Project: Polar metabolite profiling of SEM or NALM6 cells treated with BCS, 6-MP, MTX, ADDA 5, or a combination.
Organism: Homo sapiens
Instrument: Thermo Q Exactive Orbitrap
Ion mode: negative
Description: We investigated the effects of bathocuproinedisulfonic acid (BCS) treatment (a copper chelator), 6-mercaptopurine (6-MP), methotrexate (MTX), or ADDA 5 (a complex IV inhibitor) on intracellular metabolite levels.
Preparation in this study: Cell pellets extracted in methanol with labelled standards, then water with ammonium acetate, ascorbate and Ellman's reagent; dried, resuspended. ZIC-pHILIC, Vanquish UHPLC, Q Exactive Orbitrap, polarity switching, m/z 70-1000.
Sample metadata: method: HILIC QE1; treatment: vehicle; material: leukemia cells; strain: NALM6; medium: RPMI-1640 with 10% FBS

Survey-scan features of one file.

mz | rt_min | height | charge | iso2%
229.959 | 2.05 | 1.5e6 | - | -
224.003 | 2.05 | 1.4e6 | - | -
239.060 | 2.05 | 1.4e6 | - | -
498.291 | 2.05 | 1.3e6 | 1 | -
682.014 | 2.05 | 1.2e6 | 1 | -
350.017 | 2.05 | 1.2e6 | - | -
223.029 | 2.05 | 9.8e5 | - | -
354.102 | 2.05 | 9.4e5 | - | -
269.140 | 2.05 | 9.3e5 | - | -
423.035 | 2.05 | 9.3e5 | - | -
503.974 | 2.05 | 8.7e5 | - | -
304.057 | 2.05 | 7.9e5 | - | -
300.045 | 2.05 | 7.8e5 | - | -
332.975 | 2.05 | 7.5e5 | - | -
249.150 | 2.05 | 7.2e5 | - | -
321.002 | 2.05 | 6.2e5 | - | -
500.279 | 2.05 | 6.1e5 | - | -
551.957 | 2.05 | 5.8e5 | - | -
223.134 | 2.05 | 5.6e5 | - | -
241.145 | 2.05 | 5.3e5 | - | -
270.208 | 2.05 | 5.3e5 | - | -
448.308 | 2.05 | 5.2e5 | - | -
410.996 | 2.05 | 5.1e5 | - | -
284.050 | 2.05 | 5.0e5 | - | -
227.166 | 2.05 | 4.9e5 | - | -
639.901 | 2.05 | 4.9e5 | - | -
262.064 | 2.05 | 4.7e5 | - | -
295.155 | 2.05 | 4.7e5 | - | -
241.181 | 2.05 | 4.6e5 | - | -
312.292 | 2.05 | 4.5e5 | - | -
376.974 | 2.05 | 4.3e5 | - | -
253.145 | 2.05 | 4.1e5 | - | -
286.066 | 2.05 | 4.1e5 | - | -
243.197 | 2.05 | 4.0e5 | - | -
421.038 | 2.05 | 4.0e5 | - | -
227.997 | 2.05 | 4.0e5 | - | -
325.167 | 2.05 | 4.0e5 | - | -
74.025 | 2.08 | 9.0e5 | - | -
247.171 | 2.10 | 5.1e5 | - | -
322.981 | 2.10 | 4.2e5 | - | -
584.358 | 2.12 | 5.2e5 | 1 | -
547.964 | 2.13 | 6.7e6 | - | -
242.052 | 2.13 | 5.1e6 | 1 | 4
333.092 | 2.13 | 5.0e6 | 1 | -
272.051 | 2.13 | 3.9e6 | - | -
316.040 | 2.13 | 3.1e6 | - | -
549.961 | 2.13 | 2.7e6 | 1 | -
289.102 | 2.13 | 1.9e6 | 1 | -
221.082 | 2.13 | 9.8e5 | - | -
376.062 | 2.13 | 7.9e5 | - | -
211.098 | 2.13 | 7.8e5 | - | -
73.017 | 2.16 | 4.1e6 | - | -
274.003 | 2.18 | 5.0e6 | - | -
257.982 | 2.18 | 3.3e6 | - | -
212.075 | 2.18 | 1.5e6 | - | -
229.959 | 2.18 | 6.8e5 | - | -
221.082 | 2.18 | 5.6e5 | - | -
165.041 | 2.21 | 6.1e6 | - | -
272.051 | 2.21 | 6.0e6 | 1 | 9
151.010 | 2.21 | 5.4e6 | 1 | -
242.052 | 2.21 | 5.0e6 | - | -
378.023 | 2.21 | 4.9e6 | 1 | -
254.052 | 2.21 | 4.4e6 | 1 | 6
228.161 | 2.21 | 4.3e6 | 1 | -
284.050 | 2.21 | 3.7e6 | 1 | -
129.092 | 2.21 | 3.4e6 | - | -
409.047 | 2.21 | 3.2e6 | 1 | -
150.002 | 2.21 | 3.1e6 | - | -
123.015 | 2.21 | 3.0e6 | - | -
323.035 | 2.21 | 2.6e6 | 1 | -
199.994 | 2.21 | 2.5e6 | - | -
438.992 | 2.21 | 2.5e6 | - | -
260.050 | 2.21 | 2.4e6 | 1 | -
457.055 | 2.21 | 2.3e6 | - | -
362.046 | 2.21 | 2.2e6 | 1 | -
366.023 | 2.21 | 2.1e6 | 1 | 11
171.103 | 2.21 | 2.1e6 | - | -
254.023 | 2.21 | 1.9e6 | - | -
312.055 | 2.21 | 1.8e6 | - | -
288.046 | 2.21 | 1.7e6 | 1 | -
120.999 | 2.21 | 1.7e6 | - | -
393.982 | 2.21 | 1.7e6 | 1 | -
167.038 | 2.21 | 1.6e6 | - | -
527.035 | 2.21 | 1.6e6 | 1 | -
334.033 | 2.21 | 1.5e6 | 1 | -
279.045 | 2.21 | 1.4e6 | - | -
304.040 | 2.21 | 1.4e6 | - | -
381.982 | 2.21 | 1.3e6 | - | -
245.972 | 2.21 | 1.3e6 | - | -
693.110 | 2.21 | 1.2e6 | 1 | 7
318.056 | 2.21 | 1.2e6 | 1 | -
224.039 | 2.21 | 1.1e6 | - | -
289.933 | 2.21 | 1.1e6 | - | -
429.088 | 2.21 | 1.1e6 | 1 | -
149.010 | 2.21 | 1.0e6 | - | -
443.038 | 2.21 | 9.9e5 | - | -
359.172 | 2.21 | 8.3e5 | - | -
255.061 | 2.21 | 8.0e5 | - | -
166.041 | 2.21 | 7.7e5 | - | -
295.988 | 2.21 | 7.5e5 | - | -
122.991 | 2.21 | 7.4e5 | - | -
332.072 | 2.21 | 7.3e5 | - | -
240.078 | 2.21 | 7.1e5 | - | -
139.023 | 2.21 | 6.9e5 | - | -
256.020 | 2.21 | 6.7e5 | - | -
389.129 | 2.21 | 6.6e5 | - | -
392.056 | 2.21 | 6.4e5 | 1 | -
360.031 | 2.21 | 6.3e5 | - | -
277.084 | 2.21 | 6.3e5 | - | -
256.156 | 2.21 | 6.1e5 | - | -
254.040 | 2.21 | 6.1e5 | - | -
255.985 | 2.21 | 5.9e5 | - | -
237.125 | 2.21 | 5.8e5 | - | -
185.118 | 2.21 | 5.7e5 | - | -
317.044 | 2.21 | 5.6e5 | - | -
425.042 | 2.21 | 5.3e5 | - | -
413.065 | 2.21 | 5.0e5 | - | -
297.171 | 2.21 | 5.0e5 | - | -
556.327 | 2.21 | 4.7e5 | 1 | -
304.023 | 2.21 | 4.7e5 | - | -
433.029 | 2.21 | 4.5e5 | 1 | -
344.027 | 2.21 | 4.5e5 | - | -
269.105 | 2.21 | 4.5e5 | - | -
299.116 | 2.21 | 4.5e5 | - | -
285.995 | 2.21 | 4.4e5 | - | -
447.034 | 2.21 | 4.2e5 | - | -
121.030 | 2.21 | 4.1e5 | - | -
534.084 | 2.21 | 4.1e5 | - | -
318.968 | 2.21 | 4.0e5 | - | -
321.073 | 2.21 | 4.0e5 | - | -
582.095 | 2.21 | 3.9e5 | - | -
129.031 | 2.24 | 4.1e5 | - | -
257.982 | 2.26 | 4.6e6 | 1 | 15
274.003 | 2.26 | 3.5e6 | - | -
820.573 | 2.26 | 1.6e6 | - | -
458.068 | 2.26 | 1.5e6 | 1 | -
584.111 | 2.26 | 1.5e6 | 1 | -
547.955 | 2.26 | 1.5e6 | 1 | -
214.145 | 2.26 | 1.4e6 | - | -
136.040 | 2.26 | 1.2e6 | - | -
430.072 | 2.26 | 1.1e6 | 1 | -
400.062 | 2.26 | 1.0e6 | - | -
232.073 | 2.26 | 9.1e5 | - | -
526.166 | 2.26 | 7.6e5 | 1 | -
504.074 | 2.26 | 6.7e5 | 1 | -
428.057 | 2.26 | 6.3e5 | - | -
167.005 | 2.26 | 6.0e5 | - | -
386.082 | 2.26 | 6.0e5 | - | -
351.003 | 2.26 | 5.5e5 | 1 | -
241.145 | 2.26 | 5.0e5 | - | -
159.103 | 2.26 | 4.9e5 | - | -
520.068 | 2.26 | 4.6e5 | - | -
788.546 | 2.26 | 4.6e5 | - | -
224.039 | 2.26 | 4.5e5 | - | -
381.002 | 2.28 | 5.2e6 | 1 | 12
600.105 | 2.28 | 4.3e5 | - | -
122.025 | 2.29 | 7.0e6 | - | -
150.044 | 2.29 | 6.8e6 | - | -
109.041 | 2.29 | 5.8e6 | - | -
253.047 | 2.29 | 5.5e6 | - | -
105.046 | 2.29 | 5.2e6 | - | -
106.017 | 2.29 | 4.5e6 | - | -
167.046 | 2.29 | 4.4e6 | - | -
134.049 | 2.29 | 4.4e6 | - | -
112.041 | 2.29 | 4.0e6 | - | -
497.094 | 2.29 | 3.5e6 | 1 | -
129.056 | 2.29 | 3.4e6 | - | -
94.030 | 2.29 | 3.3e6 | - | -
260.050 | 2.29 | 3.2e6 | - | -
135.063 | 2.29 | 3.1e6 | - | -
181.062 | 2.29 | 3.1e6 | - | -
259.034 | 2.29 | 2.9e6 | - | -
95.025 | 2.29 | 2.8e6 | - | -
491.107 | 2.29 | 2.7e6 | 1 | -
123.020 | 2.29 | 2.6e6 | - | -
471.992 | 2.29 | 2.4e6 | 1 | -
373.992 | 2.29 | 2.3e6 | 1 | -
123.057 | 2.29 | 2.2e6 | - | -
348.066 | 2.29 | 2.2e6 | 1 | -
93.046 | 2.29 | 2.1e6 | - | -
490.882 | 2.29 | 1.8e6 | 1 | -
428.002 | 2.29 | 1.7e6 | 1 | 17
119.025 | 2.29 | 1.6e6 | - | -
111.057 | 2.29 | 1.6e6 | - | -
157.087 | 2.29 | 1.6e6 | - | -
135.050 | 2.29 | 1.6e6 | - | -
140.035 | 2.29 | 1.5e6 | - | -
193.008 | 2.29 | 1.5e6 | - | -
135.015 | 2.29 | 1.5e6 | - | -
245.972 | 2.29 | 1.5e6 | - | -
139.052 | 2.29 | 1.4e6 | - | -
290.061 | 2.29 | 1.3e6 | - | -
164.059 | 2.29 | 1.3e6 | - | -
163.077 | 2.29 | 1.2e6 | - | -
229.023 | 2.29 | 1.2e6 | - | -
287.052 | 2.29 | 1.2e6 | - | -
295.899 | 2.29 | 1.1e6 | - | -
173.119 | 2.29 | 1.1e6 | - | -
231.975 | 2.29 | 1.1e6 | - | -
274.066 | 2.29 | 1.1e6 | - | -
